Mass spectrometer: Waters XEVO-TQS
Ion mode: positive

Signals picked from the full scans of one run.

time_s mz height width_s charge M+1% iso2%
51 228.121 9.3e7 6 - - -
51 227.932 9.1e7 6 - - -
51 227.995 9.1e7 6 2 39 -
51 228.058 8.9e7 6 - - -
51 228.310 8.8e7 6 - - -
51 228.247 8.6e7 6 - - -
51 227.869 8.5e7 6 - - -
51 228.184 8.5e7 6 - - -
51 415.060 8.2e7 8 - - -
51 415.249 8.0e7 12 - - -
51 227.806 8.0e7 6 - - -
51 415.312 8.0e7 12 - - -
51 415.186 7.9e7 8 - - -
51 228.373 7.7e7 6 - - -
51 415.123 7.7e7 8 - - -
51 227.743 7.6e7 8 - - -
51 415.375 7.4e7 8 - - -
51 414.934 7.4e7 8 - - -
51 414.997 7.2e7 12 2 75 -
51 414.808 6.9e7 12 - - -
87 176.056 1.0e8 14 2 13 -
87 175.993 1.0e8 14 2 26 -
87 176.119 1.0e8 14 - - -
87 176.182 9.8e7 14 - - -
87 175.930 9.7e7 14 - - -
87 175.804 9.5e7 14 - - -
87 176.245 9.5e7 14 - - -
87 175.867 9.4e7 14 - - -
87 176.308 9.2e7 14 - - -
87 175.741 8.7e7 14 - - -
87 175.678 8.5e7 14 - - -
87 175.615 7.3e7 14 - - -
87 176.371 7.3e7 14 - - -
87 175.552 6.3e7 14 - - -
91 167.925 1.3e8 189 - - -
91 167.609 1.3e8 146 - - -
91 167.862 1.3e8 187 - - -
91 167.735 1.3e8 185 - - -
91 167.672 1.3e8 148 - - -
91 167.798 1.3e8 185 - - -
91 167.988 1.3e8 187 - - -
91 168.240 1.3e8 187 2 17 -
91 168.177 1.3e8 189 2 14 -
91 168.114 1.3e8 189 2 22 -
91 168.051 1.3e8 187 - - -
91 168.303 1.3e8 187 2 19 -
91 168.366 1.3e8 148 2 18 -
91 132.057 1.1e8 16 - - -
91 132.183 1.1e8 16 - - -
91 132.247 1.1e8 16 - - -
91 132.120 1.1e8 16 - - -
91 131.994 1.1e8 16 - - -
91 131.805 1.1e8 16 - - -
91 131.868 1.1e8 14 - - -
91 131.931 1.1e8 16 - - -
91 150.401 9.8e7 16 2 16 -
91 131.742 9.7e7 16 - - -
91 132.310 9.3e7 16 - - -
91 131.679 9.3e7 16 - - -
91 132.373 8.4e7 16 - - -
91 131.616 8.2e7 14 - - -
91 131.553 6.5e7 12 - - -
93 168.429 1.3e8 24 2 17 -
93 149.960 1.3e8 20 - - -
93 150.086 1.3e8 20 2 13 -
93 150.275 1.3e8 20 2 13 -
93 167.546 1.3e8 24 - - -
93 149.834 1.3e8 20 - - -
93 150.149 1.3e8 22 - - -
93 150.212 1.3e8 22 2 13 -
93 149.897 1.3e8 20 - - -
93 150.023 1.3e8 22 2 25 -
93 149.770 1.3e8 20 - - -
93 149.707 1.3e8 18 - - -
93 149.644 1.2e8 16 - - -
93 150.338 1.2e8 20 2 15 -
93 168.492 1.2e8 14 2 21 -
93 149.581 1.1e8 18 - - -
93 168.555 6.9e7 16 2 36 -
121 167.988 1.3e8 187 - - -
121 167.925 1.3e8 189 - - -
121 168.240 1.3e8 187 - - -
121 168.177 1.3e8 189 - - -
121 168.114 1.3e8 189 - - -
123 167.862 1.3e8 187 - - -
123 167.798 1.3e8 185 - - -
123 168.051 1.3e8 187 - - -
125 168.303 1.3e8 187 - - -
129 167.735 1.3e8 185 - - -
133 171.076 9.3e7 16 2 18 -
133 170.824 9.0e7 18 - - -
133 170.887 8.8e7 18 - - -
133 171.328 8.5e7 18 2 14 -
135 171.139 9.8e7 18 - - -
135 171.013 9.7e7 18 2 27 -
135 171.202 9.6e7 18 - - -
135 171.265 9.5e7 16 2 11 -
135 170.950 9.3e7 18 - - -
135 170.761 8.8e7 18 - - -
135 170.698 8.3e7 18 - - -
135 171.391 7.2e7 18 2 13 -
135 170.635 7.0e7 18 - - -
135 178.010 6.4e7 18 2 27 -
135 177.947 6.3e7 18 - - -
145 167.672 1.3e8 148 - - -
145 168.366 1.3e8 148 - - -
165 168.051 1.3e8 187 - - -
165 201.080 7.2e7 18 2 18 -
165 201.206 6.8e7 20 - - -
165 201.143 6.8e7 20 - - -
165 201.269 6.6e7 20 - - -
165 201.017 6.5e7 20 2 27 -
165 200.828 6.3e7 20 - - -
167 168.177 1.3e8 189 - - -
175 168.177 1.3e8 189 - - -
182 168.114 1.3e8 189 - - -
196 168.114 1.3e8 189 - - -
196 168.051 1.3e8 187 - - -
198 167.798 1.3e8 185 - - -
198 168.240 1.3e8 187 - - -
198 168.177 1.3e8 189 - - -
202 167.988 1.3e8 187 - - -
202 167.925 1.3e8 189 - - -
202 167.862 1.3e8 187 - - -
202 168.303 1.3e8 187 - - -
202 332.371 1.3e8 207 - - -
202 332.308 1.3e8 207 - - -
202 332.245 1.3e8 205 - - -
204 332.434 1.3e8 207 - - -
204 332.497 1.3e8 205 - - -
204 332.182 1.3e8 205 - - -
204 332.056 1.3e8 203 - - -
206 167.735 1.3e8 185 - - -
206 332.560 1.3e8 203 - - -
206 332.119 1.3e8 205 - - -
206 331.993 1.3e8 201 - - -
206 331.930 1.3e8 199 - - -
210 332.623 1.3e8 197 - - -
210 360.354 1.3e8 195 - - -
210 360.417 1.3e8 193 - - -
210 360.228 1.3e8 193 - - -
210 360.291 1.3e8 193 - - -
210 360.543 1.3e8 191 - - -
210 331.867 1.3e8 195 - - -
212 360.165 1.3e8 193 - - -
212 331.803 1.3e8 191 - - -
214 359.976 1.3e8 187 - - -
214 332.686 1.3e8 191 - - -
214 360.102 1.3e8 193 - - -
214 360.480 1.3e8 191 - - -
214 360.606 1.3e8 189 - - -
216 360.039 1.3e8 189 - - -
216 359.913 1.3e8 185 - - -
218 360.669 1.3e8 185 - - -
218 221.944 1.3e8 36 - - -
218 222.007 1.3e8 38 2 46 -
218 222.070 1.3e8 36 2 31 -
218 222.259 1.3e8 36 2 14 -
220 359.850 1.3e8 182 - - -
220 332.749 1.3e8 180 - - -
220 221.755 1.3e8 30 - - -
220 221.818 1.3e8 32 - - -
220 221.881 1.3e8 34 - - -
220 222.133 1.3e8 36 2 21 -
220 222.196 1.3e8 38 2 14 -
220 222.322 1.3e8 34 2 14 -
220 221.692 1.3e8 24 - - -
220 222.385 1.3e8 28 2 14 -
220 221.629 1.3e8 24 - - -
220 222.448 1.1e8 24 2 18 -
220 221.566 9.4e7 24 - - -
224 332.812 1.3e8 178 - - -
224 333.379 1.3e8 142 - - -
224 245.328 1.3e8 88 - - -
224 245.265 1.3e8 88 - - -
224 245.202 1.3e8 88 - - -
224 245.139 1.3e8 92 - - -
224 245.076 1.3e8 88 - - -
224 245.013 1.3e8 90 - - -
224 244.950 1.3e8 88 - - -
224 244.887 1.3e8 88 - - -
224 244.824 1.3e8 88 - - -
224 244.761 1.3e8 84 - - -
224 244.698 1.3e8 82 - - -
224 244.635 1.3e8 76 - - -
224 245.391 1.3e8 82 - - -
226 333.316 1.3e8 154 - - -
226 333.505 1.3e8 140 - - -
226 333.253 1.3e8 142 - - -
226 333.127 1.3e8 134 - - -
226 333.190 1.3e8 140 - - -
226 360.732 1.3e8 154 - - -
226 245.454 1.3e8 70 - - -
226 245.517 1.3e8 56 - - -
226 244.572 1.3e8 60 - - -
226 359.787 1.3e8 68 - - -
228 332.875 1.3e8 154 - - -
228 332.938 1.3e8 142 - - -
228 333.064 1.3e8 134 - - -
228 245.644 1.3e8 46 - - -
